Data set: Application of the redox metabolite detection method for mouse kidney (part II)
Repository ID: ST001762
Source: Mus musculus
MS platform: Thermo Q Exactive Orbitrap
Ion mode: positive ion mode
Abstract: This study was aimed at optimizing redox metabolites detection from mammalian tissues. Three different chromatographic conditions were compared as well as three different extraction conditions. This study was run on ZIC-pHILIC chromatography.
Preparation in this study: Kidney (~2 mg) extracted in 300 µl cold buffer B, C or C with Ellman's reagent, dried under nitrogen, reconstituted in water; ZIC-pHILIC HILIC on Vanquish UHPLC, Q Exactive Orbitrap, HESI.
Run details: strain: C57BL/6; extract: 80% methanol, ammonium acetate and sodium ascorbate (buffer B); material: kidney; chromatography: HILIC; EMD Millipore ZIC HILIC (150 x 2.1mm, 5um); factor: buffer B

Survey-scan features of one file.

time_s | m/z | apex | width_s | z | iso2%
297 | 129.105 | 1.2e6 | 15 | - | -
298 | 158.118 | 6.8e6 | 19 | 1 | -
300 | 201.087 | 9.0e5 | 36 | 1 | -
300 | 113.035 | 4.5e5 | 21 | - | -
303 | 138.043 | 7.5e5 | 7 | - | -
304 | 74.097 | 4.6e6 | 12 | - | -
304 | 137.040 | 4.6e5 | 7 | - | -
306 | 360.202 | 4.6e5 | 25 | 1 | -
312 | 137.046 | 1.1e8 | 12 | 1 | -
312 | 159.028 | 9.0e6 | 13 | - | -
313 | 182.104 | 8.2e6 | 22 | 1 | -
313 | 138.043 | 1.6e6 | 12 | 1 | -
313 | 144.982 | 1.5e6 | 39 | - | -
315 | 137.040 | 7.4e5 | 19 | - | -
315 | 137.042 | 7.2e5 | 18 | - | -
315 | 273.084 | 5.9e5 | 18 | 1 | -
321 | 295.066 | 6.8e6 | 21 | 1 | -
322 | 175.002 | 2.2e6 | 27 | 1 | 7
324 | 159.028 | 1.1e7 | 15 | 1 | -
324 | 688.157 | 5.1e5 | 33 | 1 | -
325 | 173.092 | 6.4e5 | 18 | 1 | -
327 | 139.119 | 1.7e6 | 7 | - | -
331 | 121.072 | 2.4e6 | 19 | 1 | -
331 | 262.165 | 2.3e6 | 24 | 1 | -
336 | 144.102 | 1.3e7 | 21 | 1 | -
336 | 132.102 | 6.8e6 | 21 | 1 | -
336 | 86.096 | 1.0e6 | 21 | - | -
337 | 139.119 | 2.5e6 | 10 | - | -
337 | 217.068 | 1.5e6 | 16 | 1 | -
340 | 407.185 | 5.2e5 | 21 | 1 | -
343 | 184.058 | 1.1e6 | 16 | 1 | -
343 | 198.087 | 5.5e5 | 16 | - | -
346 | 138.049 | 1.8e6 | 7 | - | -
347 | 162.076 | 6.2e7 | 18 | 1 | 1
347 | 130.050 | 5.6e6 | 12 | 1 | -
347 | 116.071 | 1.9e6 | 18 | 1 | -
347 | 145.049 | 1.6e6 | 16 | 1 | -
347 | 84.044 | 5.8e5 | 15 | - | -
349 | 118.086 | 3.8e7 | 4 | - | -
349 | 76.076 | 1.1e6 | 18 | - | -
349 | 119.085 | 5.5e5 | 22 | - | -
350 | 74.096 | 5.2e6 | 30 | - | -
350 | 430.157 | 1.8e6 | 15 | 1 | 4
350 | 144.982 | 1.5e6 | 30 | - | -
352 | 575.125 | 5.5e5 | 21 | - | -
353 | 204.123 | 7.8e7 | 19 | 1 | 1
353 | 138.043 | 7.9e5 | 24 | - | -
355 | 559.151 | 3.5e6 | 19 | 1 | 6
355 | 537.168 | 5.7e5 | 21 | 1 | -
356 | 137.046 | 5.2e7 | 22 | 1 | -
356 | 269.088 | 3.2e7 | 21 | 1 | 2
356 | 291.070 | 1.7e7 | 27 | 1 | 2
356 | 307.044 | 5.4e6 | 28 | 1 | -
356 | 359.103 | 1.9e6 | 24 | 1 | 7
356 | 114.091 | 7.7e5 | 225 | - | -
356 | 193.155 | 5.4e5 | 13 | - | -
358 | 314.146 | 6.4e6 | 22 | 1 | 2
358 | 139.119 | 2.6e6 | 21 | - | -
358 | 118.078 | 4.4e5 | 25 | - | -
359 | 118.090 | 2.4e6 | 22 | - | -
361 | 118.082 | 2.8e6 | 12 | - | -
362 | 118.080 | 1.2e6 | 10 | - | -
362 | 118.093 | 7.3e5 | 21 | - | -
362 | 118.101 | 4.8e5 | 12 | - | -
365 | 118.086 | 5.2e8 | 13 | 1 | -
367 | 119.089 | 3.0e7 | 21 | 1 | -
367 | 235.165 | 4.1e6 | 13 | 1 | -
368 | 118.082 | 4.1e6 | 10 | - | -
368 | 133.032 | 8.8e5 | 18 | - | -
370 | 118.091 | 2.9e6 | 21 | 1 | 81
371 | 150.058 | 5.9e6 | 18 | 1 | 5
371 | 189.087 | 1.5e6 | 19 | 1 | -
373 | 156.072 | 3.7e6 | 19 | - | -
373 | 205.097 | 3.2e6 | 19 | 1 | -
373 | 118.121 | 1.0e6 | 7 | - | -
373 | 179.048 | 4.5e5 | 30 | - | -
374 | 188.071 | 1.6e6 | 19 | 1 | -
374 | 233.003 | 9.9e5 | 21 | 1 | -
374 | 119.085 | 5.5e5 | 15 | - | -
374 | 118.053 | 5.3e5 | 10 | - | -
375 | 248.149 | 6.4e6 | 21 | 1 | -
378 | 189.039 | 8.8e5 | 19 | - | -
378 | 393.169 | 5.2e5 | 18 | 1 | -
381 | 139.050 | 8.2e5 | 19 | 1 | -
384 | 119.086 | 5.1e5 | 46 | - | -
387 | 187.037 | 1.1e6 | 19 | 1 | -
387 | 130.159 | 9.3e5 | 210 | 1 | -
389 | 138.055 | 7.6e6 | 16 | 1 | -
390 | 74.097 | 3.6e6 | 13 | - | -
390 | 157.061 | 1.0e6 | 22 | 1 | -
395 | 204.087 | 9.3e5 | 28 | 1 | -
396 | 244.079 | 6.6e5 | 30 | 1 | -
396 | 222.097 | 4.8e5 | 24 | 1 | -
402 | 261.144 | 4.7e5 | 19 | - | -
408 | 152.057 | 7.8e5 | 22 | 1 | -
410 | 74.096 | 4.0e6 | 21 | - | -
410 | 175.023 | 5.4e5 | 18 | - | -
417 | 104.071 | 1.6e6 | 27 | 1 | -
417 | 155.010 | 8.2e5 | 19 | - | -
420 | 166.072 | 9.8e5 | 24 | 1 | -
